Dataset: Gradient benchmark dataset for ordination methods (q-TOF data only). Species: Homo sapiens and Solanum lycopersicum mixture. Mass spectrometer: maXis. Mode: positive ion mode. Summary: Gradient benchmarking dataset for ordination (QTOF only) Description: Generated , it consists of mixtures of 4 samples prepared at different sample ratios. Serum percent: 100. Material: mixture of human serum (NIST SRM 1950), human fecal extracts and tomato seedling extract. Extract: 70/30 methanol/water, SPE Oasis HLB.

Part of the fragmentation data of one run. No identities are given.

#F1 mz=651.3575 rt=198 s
475.3401	100
476.3410	30
472.2989	12
129.0676	6
473.3027	6

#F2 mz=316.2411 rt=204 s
85.0264	100
144.0993	41
257.1741	15
155.1433	11
95.0834	6
86.0317	4
258.1769	4
129.0699	3
199.0773	3
173.1515	3
201.0475	2
84.9574	2
156.1441	2

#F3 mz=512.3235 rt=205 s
184.0725	100
104.1051	15
185.0750	6
124.9994	4
494.3239	3
86.0956	2

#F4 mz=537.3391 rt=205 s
156.0761	100
492.3196	36
110.0693	33
510.3326	20
528.3409	16
493.3267	15
337.2516	13
511.3351	11
157.0810	11
529.3511	8
319.2444	7
338.2545	4
446.3156	4
475.2415	4

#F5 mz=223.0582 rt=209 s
209.0123	100
207.0329	93
191.0000	69
208.0313	26
210.0110	24
192.9957	15
196.9743	14
198.9845	13
192.0018	12
169.0346	12
171.0117	8
214.9827	7
133.0127	7
178.9620	7

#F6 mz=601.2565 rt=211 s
299.1396	100
300.1437	25
337.2035	22
285.1198	16
319.1978	12
339.2155	11
387.3226	7
257.1306	7
303.1125	6
301.1146	5
101.1036	5
320.1902	4
357.0836	4
388.3175	4

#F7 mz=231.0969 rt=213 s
185.0952	100
170.0712	68
153.0691	52
154.0721	30
155.0837	24
186.0983	20
141.0683	20
142.0818	19
169.0650	16
184.0853	13
129.0719	12
187.1021	12
171.0753	9
181.0774	9

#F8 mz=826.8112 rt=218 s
129.1005	100
136.0744	33
240.1317	29
120.0796	29
159.0900	27
84.0798	27
110.0697	26
102.0517	17
231.1132	17
201.1239	15
200.1390	14
160.0917	13
185.0871	13
312.1545	12

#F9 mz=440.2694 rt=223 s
184.0737	100
104.1062	22
124.9993	11
86.0952	8
339.2213	8
257.2070	5
357.2416	5
183.1743	4
185.0762	4
217.0325	4
276.0353	3
197.0820	3

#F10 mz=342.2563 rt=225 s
85.0256	100
144.1002	25
283.1918	14
181.1570	10
157.0501	9
86.0296	9
163.1495	9
240.2239	7
241.2448	6
103.0378	6
107.0838	5
331.2144	5
111.9710	5
98.1061	5

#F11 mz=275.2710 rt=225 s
256.2616	100
275.2748	70
106.0838	39
257.2656	19
230.2433	14
102.0898	13
212.2324	9
88.0732	6
231.2502	6
204.0946	4
107.0872	4
206.9794	4
198.2189	3
215.0536	3

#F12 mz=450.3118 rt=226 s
414.2986	100
339.2674	85
201.1631	71
321.2577	47
215.1786	36
161.1324	30
158.0806	29
177.1261	29
415.3017	25
340.2707	25
175.1478	21
149.1315	21
189.1621	20
322.2595	18

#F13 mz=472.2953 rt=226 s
454.2887	100
397.2743	57
201.1631	50
452.2397	44
175.1497	35
470.2549	34
398.2728	29
455.2970	27
253.1355	24
161.1307	22
414.3021	21
202.1720	20
395.2168	18
415.2915	18

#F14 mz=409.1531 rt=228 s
339.2216	100
289.1121	50
357.2359	45
322.2128	22
321.1806	18
123.9393	16

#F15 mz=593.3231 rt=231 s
180.1014	100
303.1719	26
343.1691	12
181.1063	11
409.1641	8
304.1744	7
344.1768	5
468.2469	5
124.0741	3
301.1549	3
164.0697	3
469.2588	2

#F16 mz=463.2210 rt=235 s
191.1062	100
205.1223	62
141.0168	54
217.1206	27
206.1282	20
149.0590	19
184.0723	16
245.1512	16
192.1099	12
113.0243	12
287.1987	10
203.1054	9
244.1448	9
163.0762	9

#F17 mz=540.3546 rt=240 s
184.0724	100
104.1029	12
258.1017	7
86.0946	7
185.0782	6
522.3486	5
186.0758	5
197.1120	3
193.0337	3

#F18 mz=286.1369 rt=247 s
201.0542	100
115.0527	25
143.0484	22
135.0442	19
202.0569	14
171.0431	14
173.0592	7
159.0426	6
172.0468	4
113.0820	4
160.0454	3
281.9127	3
136.0452	3
145.0580	3

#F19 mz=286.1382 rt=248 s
201.0540	100
143.0476	25
115.0529	22
171.0435	22
135.0438	20
202.0562	14
173.0590	6
159.0443	4
172.0490	3
151.0984	2
144.0534	2

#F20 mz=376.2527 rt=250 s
292.2031	100
209.1269	98
302.1860	94
293.1846	63
218.1267	48
208.1469	31
210.1315	25
275.1793	21
313.2112	15
210.1086	12
219.1132	11
125.0660	11
294.1880	9
303.1851	9

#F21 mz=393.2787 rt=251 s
376.2578	100
377.2625	23
292.2012	14
302.1866	13
293.1869	7
209.1296	4
378.2688	4
358.2468	3
275.1715	3
208.1444	2
145.0975	2
120.9758	2
85.0246	2
337.2065	2

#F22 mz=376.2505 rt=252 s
292.2003	100
209.1278	97
302.1852	97
293.1856	54
275.1750	47
218.1293	30
303.1894	21
208.1448	13
125.0700	12
210.1252	10
358.2471	9
219.1098	9
191.1172	8
276.1779	8

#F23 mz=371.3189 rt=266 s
268.2618	100
269.2646	12
271.9333	4
109.0985	4
355.9496	3
211.2062	3
111.1145	3
311.9464	3
128.9822	3
123.1121	3
289.9493	3
221.9474	2
270.2746	2
85.0225	2

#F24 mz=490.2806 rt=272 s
431.2175	100
104.1054	40
285.2414	35
432.2211	24
146.9807	24
286.2431	10
184.0721	10
450.2983	5
86.0939	5
216.9785	4
105.1069	3
433.2277	3
387.1888	2
296.9460	2

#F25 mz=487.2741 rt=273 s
431.2164	100
104.1057	73
285.2432	33
450.2939	17
184.0710	12
334.9534	11
146.9798	11
228.9826	9
450.2335	7
240.1058	6
322.9626	6
192.9580	6
114.0657	6
285.1796	6

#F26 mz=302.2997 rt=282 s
284.2939	100
106.0853	37
285.3079	29
102.0938	23
181.1223	20
240.2477	19

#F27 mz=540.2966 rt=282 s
184.0719	100
481.2289	13
104.1058	12
146.9805	5
335.2516	4
124.9982	3
105.1118	3
86.0959	3
133.1049	3
185.0744	3
258.1052	2
240.0988	2
311.1937	2

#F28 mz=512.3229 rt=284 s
184.0726	100
104.1058	21
124.9974	9
185.0764	7
258.1127	3
86.0953	2
494.3199	2

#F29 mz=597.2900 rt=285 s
337.2742	100
338.2804	18
261.0378	14
155.0070	13
98.9826	11
173.0217	8
263.2352	8
184.0726	7
95.0865	6
177.1633	6
295.1482	5
339.2775	5
109.1006	4
341.1863	4

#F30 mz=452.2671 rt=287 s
311.2580	100
312.2592	29
184.0710	29
280.2624	16
237.2224	6
313.2691	5
102.9690	4
173.0213	4

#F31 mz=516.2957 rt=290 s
184.0717	100
457.2325	49
104.1044	26
458.2365	15
311.2544	14
146.9823	10
124.9979	8
86.0944	6
459.2422	3
185.0783	3
121.0975	3
312.2689	3
176.9940	3
105.1116	3

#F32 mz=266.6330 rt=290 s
184.0729	100
136.9283	46
216.9785	44
198.9679	39
190.9645	38
124.9988	28
104.1046	25
154.9417	24
228.9755	23
172.9496	22
98.9819	19
149.0119	18
112.9892	17
210.9675	16

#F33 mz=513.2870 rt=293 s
457.2323	100
104.1056	64
311.2578	34
146.9791	23
476.3177	19
124.9997	15
216.9774	11
105.1110	9
86.0903	8
93.0664	8
458.2337	8
334.9409	7
184.0697	7
311.1998	7

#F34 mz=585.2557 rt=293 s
299.1394	100
558.0136	26
300.1446	25
291.9808	13
476.3178	7
540.0088	7
475.9942	6
559.0180	6
314.0275	6
274.9867	5
181.1145	5
331.9583	5
393.9643	5
419.0494	5

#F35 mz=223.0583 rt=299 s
209.0101	100
191.0046	53
207.0321	53
169.0359	26
171.0122	26
208.0291	17
210.0099	17
162.9688	10
191.9993	10
151.0241	10
114.9509	9
155.0169	9
214.9880	8
164.9838	8

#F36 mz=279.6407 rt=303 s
184.0735	100
124.9974	34
198.9678	30
240.0995	25
216.9783	23
190.9633	20
104.1040	19
172.9509	18
86.0949	15
180.9544	13
154.9388	13
162.9470	11
181.0246	9
185.0751	9

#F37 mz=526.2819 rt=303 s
385.2742	100
184.0732	100
186.0751	41
386.2815	33
185.0740	29
86.0961	18
145.0993	16
91.0531	15
131.0834	13
104.1078	12
119.0829	12
95.0840	11
157.0972	9
159.1181	9

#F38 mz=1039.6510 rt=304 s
184.0723	100
520.3386	41
521.3420	11
185.0753	5
542.3224	3
104.1057	3

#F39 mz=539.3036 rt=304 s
146.9806	100
337.2719	74
483.2479	45
104.1057	24
240.0990	19
184.0726	10
337.2092	8
338.2788	8
86.0957	7
473.1895	7
359.2575	6
109.1013	6
97.0649	5
181.0207	5

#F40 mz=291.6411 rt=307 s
184.0727	100
124.9983	43
216.9809	30
190.9605	27
240.0995	26
181.0246	22
104.1070	21
172.9507	15
198.9654	14
130.9987	13
136.9292	13
98.9835	12
162.9461	12
180.9527	10

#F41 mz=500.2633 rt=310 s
457.2316	100
337.2744	25
458.2328	21
439.2266	16
473.1967	15
195.0031	10
338.2780	10
377.2646	10
474.1979	9
176.9942	7
455.1784	4
246.9842	4
120.9637	3
440.2345	3

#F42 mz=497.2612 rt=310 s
184.0711	100
457.2321	92
473.1975	91
337.2699	32
104.1060	29
439.2235	24
455.1860	17
474.2059	15
195.0020	15
319.1968	12
185.0751	11
337.2094	11
377.2685	9
228.9758	8

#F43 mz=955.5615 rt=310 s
337.2739	100
478.2933	69
460.2827	23
338.2773	21
479.2961	20
216.0628	8
306.2788	6
263.2344	4
480.2980	3
461.2906	3
339.2801	2
129.1038	2

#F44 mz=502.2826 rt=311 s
457.2349	100
361.2723	62
337.2751	37
330.2780	30
458.2404	27
195.0011	25
133.0993	21
105.0660	17
362.2762	15
216.0616	13
145.0992	13
175.1460	12
377.2704	12
135.1158	11

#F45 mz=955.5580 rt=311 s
337.2735	100
478.2917	65
338.2776	17
460.2830	17
479.2965	13
306.2824	9
461.2861	7
263.2360	5
155.0081	4
622.0291	3
417.2243	3
480.3030	3
338.2383	3
103.0464	3

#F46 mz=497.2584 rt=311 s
184.0726	100
457.2335	54
473.2025	36
195.0044	19
337.2732	17
104.1063	16
474.2011	12
185.0740	10
455.1878	9
439.2153	9
190.9633	8
494.3312	7
176.9891	6
186.0760	6

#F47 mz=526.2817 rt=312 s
385.2719	100
481.2318	92
354.2798	42
145.1003	28
195.0011	27
171.1152	25
482.2341	22
131.0832	21
386.2756	20
157.1003	20
105.0696	19
184.0718	18
117.0673	18
143.0850	17

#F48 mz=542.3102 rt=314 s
483.2475	100
104.1055	35
484.2505	25
146.9811	23
184.0722	21
337.2725	16
473.1993	5
502.3276	4
338.2778	4
485.2527	4
439.2200	4
337.2039	3
105.1084	3

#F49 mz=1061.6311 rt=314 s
542.3216	100
483.2475	38
104.1055	31
543.3245	26
484.2520	11
520.3397	9
544.3334	7
184.0730	5
534.3565	4
521.3420	3
539.3139	2

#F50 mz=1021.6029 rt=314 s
520.3394	100
521.3429	32
184.0730	31
104.1057	14
502.3337	6
522.3484	5
542.3232	3
185.0780	3
520.2404	2
105.1094	2

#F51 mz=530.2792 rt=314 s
184.0720	100
104.1051	36
483.2432	28
520.3365	13
497.1915	10
521.3428	9
502.3262	9
484.2457	8
479.1830	7
105.1096	7
504.3066	7
185.0761	5
146.9819	5
503.3382	5

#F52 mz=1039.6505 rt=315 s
520.3395	100
521.3428	26
184.0724	21
104.1053	9
502.3294	5
522.3446	4

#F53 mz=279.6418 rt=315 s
184.0724	100
216.9771	38
104.1051	33
190.9622	31
124.9986	22
112.9888	21
180.9564	20
198.9678	19
172.9511	19
162.9458	18
136.9308	17
228.9771	15
154.9419	15
86.0947	9

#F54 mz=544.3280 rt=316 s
184.0723	100
104.1053	18
185.0757	6
124.9983	5
483.2477	5
526.3286	3
258.1097	2
86.0945	2

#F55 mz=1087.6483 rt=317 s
544.3391	100
184.0722	33
545.3424	28
104.1054	24
566.3223	16
542.3215	16
520.3391	14
568.3383	10
483.2474	8
507.2474	8
567.3234	6
543.3220	6
526.3274	5
546.3452	5

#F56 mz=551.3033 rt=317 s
104.1055	100
184.0707	47
343.1932	28
502.3261	24
473.1956	23
240.0972	18
479.1870	14
497.2007	13
526.3317	13
337.2039	12
344.1967	8
216.9785	8
86.0937	7
503.3301	7

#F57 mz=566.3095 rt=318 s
184.0724	100
507.2481	63
104.1052	46
508.2495	20
146.9803	17
124.9972	6
185.0759	4
86.0941	3
343.1928	3
361.2738	3
463.2211	3
383.2594	3
509.2531	3
526.3342	2

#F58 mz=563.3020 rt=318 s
507.2470	100
104.1054	55
184.0727	27
146.9810	18
343.1954	12
240.0960	10
508.2499	8
497.1948	7
361.2703	6
479.1844	5
463.2204	4
383.2520	3
527.3313	3
526.3297	3

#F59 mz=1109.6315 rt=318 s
566.3204	100
507.2482	68
104.1046	65
567.3291	30
542.3199	26
184.0712	21
568.3368	21
544.3356	19
483.2455	13
508.2463	10
545.3425	8
1109.6375	8
590.3190	7
520.3348	6

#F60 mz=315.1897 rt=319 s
187.1101	100
199.1099	29
213.1254	21
315.1896	15
171.0815	8
187.0752	8
147.0783	7
209.1349	7
131.0856	7
188.1175	6
157.0654	6
159.0850	5
155.0898	5
200.1130	5

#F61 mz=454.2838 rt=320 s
313.2733	100
314.2764	20
257.2480	16
282.2798	12
109.0983	7
258.2536	7
239.2410	5
315.2789	5
275.2600	5
313.1947	4
95.0847	4
137.0547	4
240.0996	4
253.0705	4

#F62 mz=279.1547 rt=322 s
149.0219	100
184.0720	25
104.1046	20
121.0290	15
172.9521	10
125.0017	9
216.9799	9
190.9628	9
150.0256	8
228.9810	7
192.9581	7
198.9656	5
210.9611	4
136.9268	4

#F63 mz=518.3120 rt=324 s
184.0725	100
313.2735	20
146.9805	18
104.1050	16
459.2494	11
124.9996	6
314.2751	5
337.2751	3
185.0755	3
460.2528	3
86.0939	2
240.0990	2

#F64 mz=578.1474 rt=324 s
240.0994	100
184.0718	87
331.2180	63
313.2041	41
146.9821	27
216.9792	23
313.2727	22
295.1959	21
332.2247	17
104.1047	16
459.2471	14
449.2024	12
241.1018	12
314.2173	12

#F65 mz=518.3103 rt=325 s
184.0721	100
313.2732	71
146.9804	54
459.2474	35
104.1055	17
314.2753	15
460.2510	9
240.0974	7
124.9991	5
257.2465	5
185.0745	5
502.3293	4
239.2368	4
86.0953	3

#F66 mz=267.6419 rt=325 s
184.0723	100
124.9982	45
216.9780	39
190.9611	38
172.9501	29
154.9428	25
240.0984	25
118.9202	25
198.9693	24
104.1057	23
112.9902	22
136.9294	13
86.0958	11
162.9442	9

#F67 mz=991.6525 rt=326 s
184.0725	100
496.3382	46
497.3424	11
185.0758	5
478.3281	2

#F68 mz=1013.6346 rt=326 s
518.3209	100
459.2480	37
519.3238	24
184.0729	19
520.3364	11
146.9805	9
496.3375	8
460.2525	7
313.2721	6
104.1048	5
198.0879	3
521.3410	3
515.3123	2

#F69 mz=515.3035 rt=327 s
313.2735	100
146.9811	81
459.2473	48
240.0992	23
104.1060	15
184.0727	9
314.2776	8
216.9775	7
257.2460	7
181.0234	7
322.9610	5
364.0225	5
198.9703	4
86.0927	4

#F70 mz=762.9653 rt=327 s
184.0718	100
313.2742	86
459.2446	67
518.3226	58
240.0989	50
104.1062	49
146.9799	48
658.2781	25
515.3157	21
519.3213	21
86.0923	14
460.2534	13
515.8155	10
185.0726	9

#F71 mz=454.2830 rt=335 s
313.2721	100
314.2770	22
282.2785	21
155.0073	6
283.2812	5
239.2374	5
173.0218	2
257.2506	2
95.0842	2
98.9808	2

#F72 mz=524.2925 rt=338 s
184.0732	100
478.3275	25
104.1055	21
214.9407	9
240.0979	9
494.2289	8
185.0735	7
496.3387	7
282.0028	7
479.3336	6
256.0053	6
496.2333	6
314.0311	6
435.1618	5

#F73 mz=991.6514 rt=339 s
496.3394	100
497.3428	27
184.0725	23
104.1054	10
478.3288	6
498.3454	4

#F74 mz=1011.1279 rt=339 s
518.3211	100
104.1054	50
459.2485	40
519.3249	19
510.3558	8
515.3124	7
460.2519	7
496.3380	5
763.4816	5
762.9809	4
515.8157	4
926.5196	3
478.3294	3
184.0728	2

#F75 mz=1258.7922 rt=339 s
104.1051	100
518.3205	64
1011.1503	37
1010.6498	32
510.3537	21
1011.6493	20
762.9821	18
1013.6529	17
519.3239	16
763.4838	15
459.2471	14
515.3139	12
1012.1583	11
496.3403	10

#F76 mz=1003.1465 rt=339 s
496.3399	100
518.3209	69
497.3429	29
184.0725	26
459.2489	25
104.1056	22
519.3251	17
991.6696	9
478.3308	7
460.2522	6
992.6741	6
498.3462	5
510.3517	3
520.3253	3

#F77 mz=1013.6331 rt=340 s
518.3207	100
104.1055	39
459.2480	38
519.3237	26
460.2512	8
520.3292	5
496.3412	5
510.3543	4
515.3141	3
1011.1469	3
184.0722	3
763.4821	2
105.1082	2
515.8143	2

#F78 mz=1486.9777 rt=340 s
496.3389	100
991.6717	42
497.3427	25
992.6752	21
184.0722	8
104.1054	7
993.6763	6
498.3462	4
478.3303	3
599.4396	3

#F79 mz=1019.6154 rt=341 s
496.3395	100
184.0721	36
104.1052	32
497.3424	27
478.3272	11
519.3219	7
498.3418	6
653.3571	5
991.6679	5
550.2603	5
520.3257	5
518.3197	5
105.1088	4
673.2444	4

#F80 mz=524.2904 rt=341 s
184.0726	100
104.1059	32
478.3295	27
496.3372	14
494.2310	11
185.0759	9
479.3338	9
240.0970	8
124.9983	8
313.2701	7
496.2325	7
86.0957	7
256.0013	6
214.9395	6

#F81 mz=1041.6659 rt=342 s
496.3389	100
546.3536	91
184.0723	47
104.1055	34
497.3430	24
547.3593	23
518.3193	13
459.2476	6
528.3455	5
478.3289	5
519.3239	5
548.3596	4
498.3439	4
568.3385	3

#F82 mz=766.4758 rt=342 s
104.1052	100
459.2493	92
518.3218	64
184.0706	25
519.3253	24
460.2485	19
496.3376	16
313.2714	15
478.3259	12
146.9799	10
105.1080	7
461.2555	6
240.1006	5
510.3463	5

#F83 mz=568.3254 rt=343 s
509.2647	100
184.0723	53
104.1057	33
146.9796	30
510.2686	26
363.2917	14
364.2910	6
176.9906	6
511.2724	6
105.1079	5
385.2707	3
86.0911	3
510.2130	3
465.2264	3

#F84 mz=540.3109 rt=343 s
104.1055	100
184.0728	66
345.2095	20
499.2134	15
240.1003	13
478.3294	12
528.3408	10
216.9772	10
86.0934	10
479.3316	8
313.2780	8
124.9990	8
529.3661	7
363.2874	7

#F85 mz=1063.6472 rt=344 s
518.3227	100
104.1061	85
568.3358	81
459.2507	47
509.2609	34
569.3401	32
519.3235	31
184.0754	18
496.3400	15
1063.6626	11
460.2508	11
520.3287	7
546.3616	7
510.2595	7

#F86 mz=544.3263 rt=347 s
184.0726	100
146.9810	25
339.2899	19
104.1060	11
485.2594	9
340.2931	5
124.9987	4
240.1009	3
185.0748	3
528.3459	3
486.2692	2
86.0935	2

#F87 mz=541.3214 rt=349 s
339.2872	100
146.9800	77
485.2646	34
104.1045	29
86.0971	18
184.0736	16
240.1005	16
247.2398	7
340.2864	7
340.2226	7
135.1157	6
339.2270	6
137.1357	5
502.2991	5

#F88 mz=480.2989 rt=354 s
339.2892	100
340.2935	22
308.2952	19
173.0202	4
155.0084	4
341.2996	4
121.0996	4
265.2506	3
135.1153	3
98.9813	3
309.3050	3
247.2402	2
149.1348	2
104.1041	2

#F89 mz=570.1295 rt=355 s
184.0718	100
475.2064	40
104.1070	25
185.0758	21
540.0171	8
124.9976	8
473.1712	6
493.2127	6
192.9584	6
457.1913	6
228.9810	6
197.9876	5
154.9382	5
84.0803	5

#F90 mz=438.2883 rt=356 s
266.2835	100
284.2950	21
267.2874	17
155.0073	10
285.2957	10
339.2212	9
98.9824	6
266.2374	4
420.2873	3
112.1147	3
364.2598	3
187.1457	3
268.2837	3
81.0691	3

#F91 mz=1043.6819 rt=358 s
522.3555	100
184.0719	29
104.1060	28
523.3569	26
504.3410	6
524.3586	6
544.3428	4
105.1092	4
522.2571	3
625.4484	3
485.2691	3
536.3655	3
545.3416	2
